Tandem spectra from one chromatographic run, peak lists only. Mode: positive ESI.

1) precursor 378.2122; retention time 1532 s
strong (>30%): 318.177 360.218 361.213
medium (5-30%): 83.097 98.981 101.094 113.145 115.097 123.096 141.087 142.115 157.048 248.188 290.202 293.100 319.242 320.206 332.390 334.186 342.165 343.220 350.266

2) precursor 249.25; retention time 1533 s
strong (>30%): 132.128
medium (5-30%): 118.129 231.131

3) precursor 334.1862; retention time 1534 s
strong (>30%): 316.227 317.121
medium (5-30%): 99.126 101.085 112.993 115.140 123.141 141.086 149.121 157.054 167.149 169.200 171.152 203.213 215.232 257.248 271.189 274.204 288.185 298.155 299.215 306.330

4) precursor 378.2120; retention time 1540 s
strong (>30%): 97.065 99.044 101.059 113.060 115.075 120.051 123.081 281.781 284.339 317.152 342.072 350.834 360.186 360.252 360.292

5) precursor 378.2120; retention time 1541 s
strong (>30%): 318.136 360.239 361.248
medium (5-30%): 99.115 101.050 111.123 113.056 115.136 139.101 141.101 155.133 157.061 231.039 248.128 290.256 317.267 319.137 320.193 334.244 342.230 343.237 359.424

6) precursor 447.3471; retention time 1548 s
strong (>30%): 141.131 142.166 289.161 290.194 431.257
medium (5-30%): 99.123 149.024 169.213 307.210 308.208 388.325 412.449 413.306 429.710 430.391
weak (<5%): 389.292

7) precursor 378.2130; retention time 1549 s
strong (>30%): 97.065 99.044 111.081 113.060 115.075 123.080 132.824 141.945 154.111 284.748 287.907 332.202 360.184

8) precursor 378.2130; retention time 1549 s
strong (>30%): 318.009 360.306 361.224
medium (5-30%): 110.999 115.138 123.147 125.078 141.129 157.163 159.138 195.155 196.236 231.155 248.250 297.224 319.145 320.237 332.376 334.183 337.173 342.283 343.267

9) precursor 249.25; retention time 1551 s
strong (>30%): 132.128
medium (5-30%): 118.095 231.148

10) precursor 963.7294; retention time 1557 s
strong (>30%): 655.519
medium (5-30%): 291.201 347.235 945.830

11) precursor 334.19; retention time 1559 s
strong (>30%): 171.106 215.174 274.232 316.263 317.251
medium (5-30%): 97.119 101.068 113.120 115.155 123.113 131.021 141.151 149.147 155.192 157.132 169.142 213.184 220.277 243.139 257.201 298.366 299.128

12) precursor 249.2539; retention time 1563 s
strong (>30%): 118.122 132.118
medium (5-30%): 231.169

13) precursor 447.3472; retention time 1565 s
strong (>30%): 141.138 142.104 289.059 290.120
medium (5-30%): 85.097 149.096 307.154 308.194 318.191 403.343 413.317 430.168 431.236
weak (<5%): 388.253

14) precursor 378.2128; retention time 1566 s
strong (>30%): 97.065 99.044 101.060 113.060 115.075 123.080 274.177 281.241 296.012 333.775 339.711 360.225

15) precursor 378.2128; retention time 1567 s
strong (>30%): 318.164 360.324 361.250
medium (5-30%): 97.123 111.127 113.042 115.074 137.180 141.137 152.041 157.091 195.206 246.190 248.198 319.253 320.215 332.246 334.293 336.332 342.227 343.239 359.674

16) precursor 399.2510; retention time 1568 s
strong (>30%): 299.182
medium (5-30%): 199.082 381.279

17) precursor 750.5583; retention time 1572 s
strong (>30%): 732.736
medium (5-30%): 451.486 479.505 491.333 493.537 507.516 522.516 620.470 665.264 687.090 689.642 690.506 692.388 706.577 714.611 715.424 731.855 733.591
weak (<5%): 283.233 505.501 691.376 720.506

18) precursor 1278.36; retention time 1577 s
strong (>30%): 281.039 355.097 356.146 429.107 430.188 431.158 503.095 1260.151 1261.234
medium (5-30%): 282.222 283.059 324.986 341.048 342.002 357.189 415.170 504.077 505.132 1225.217 1234.149 1242.404 1243.271

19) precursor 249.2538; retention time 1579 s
strong (>30%): 118.093 132.097
medium (5-30%): 231.163

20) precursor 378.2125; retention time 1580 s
strong (>30%): 97.065 99.044 101.060 115.076 123.080 131.070 141.091 155.181 199.139 318.208 335.831 351.392 360.116 360.216 360.285

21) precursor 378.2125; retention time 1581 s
strong (>30%): 318.306 360.239 361.270
medium (5-30%): 97.096 99.091 101.139 110.978 113.012 115.056 123.114 137.149 157.134 195.103 231.124 248.230 293.053 319.194 320.246 332.335 336.247 342.242 343.178

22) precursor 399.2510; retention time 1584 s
strong (>30%): 299.164
medium (5-30%): 199.075 381.262

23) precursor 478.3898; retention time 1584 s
strong (>30%): 360.839 419.853
medium (5-30%): 263.902 304.904 322.915
weak (<5%): 99.044

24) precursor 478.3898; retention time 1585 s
strong (>30%): 419.237 420.102 460.367 461.311
medium (5-30%): 347.289 348.211 365.230 377.409 379.203 391.209 393.084 415.115 417.283 418.356 421.219 433.347 435.292 437.203 442.310 443.301 459.425 469.769

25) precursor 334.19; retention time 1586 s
strong (>30%): 215.081 316.257 317.133
medium (5-30%): 99.062 101.073 109.125 115.120 123.101 125.138 131.144 149.006 157.150 169.012 171.152 179.201 204.122 220.167 274.128 276.222 288.251 298.906 306.102

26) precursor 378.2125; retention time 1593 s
strong (>30%): 97.065 99.044 101.060 115.076 138.079 141.092 290.122 318.205 360.225 360.290 361.320

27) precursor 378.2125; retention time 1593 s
strong (>30%): 360.268 361.174
medium (5-30%): 97.083 99.032 112.987 115.128 123.107 137.035 141.081 157.079 171.216 195.193 196.191 248.168 318.121 319.125 320.294 334.208 336.246 342.164 343.320 359.654

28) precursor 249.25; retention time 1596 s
strong (>30%): 132.125
medium (5-30%): 118.122 231.178

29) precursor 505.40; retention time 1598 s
strong (>30%): 445.334 487.430 488.320
medium (5-30%): 235.266 253.017 375.235 405.360 417.301 420.099 431.294 443.396 447.282 459.519 461.344 469.385 470.358 477.455 478.454 496.371 497.197

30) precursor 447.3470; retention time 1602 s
strong (>30%): 141.099 142.137 289.210 290.138 308.215
medium (5-30%): 85.076 99.093 149.060 307.196 388.194 403.298 412.256 413.298 430.366 431.248
weak (<5%): 288.162 318.225

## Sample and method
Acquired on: LTQ Velos ETD
Sample: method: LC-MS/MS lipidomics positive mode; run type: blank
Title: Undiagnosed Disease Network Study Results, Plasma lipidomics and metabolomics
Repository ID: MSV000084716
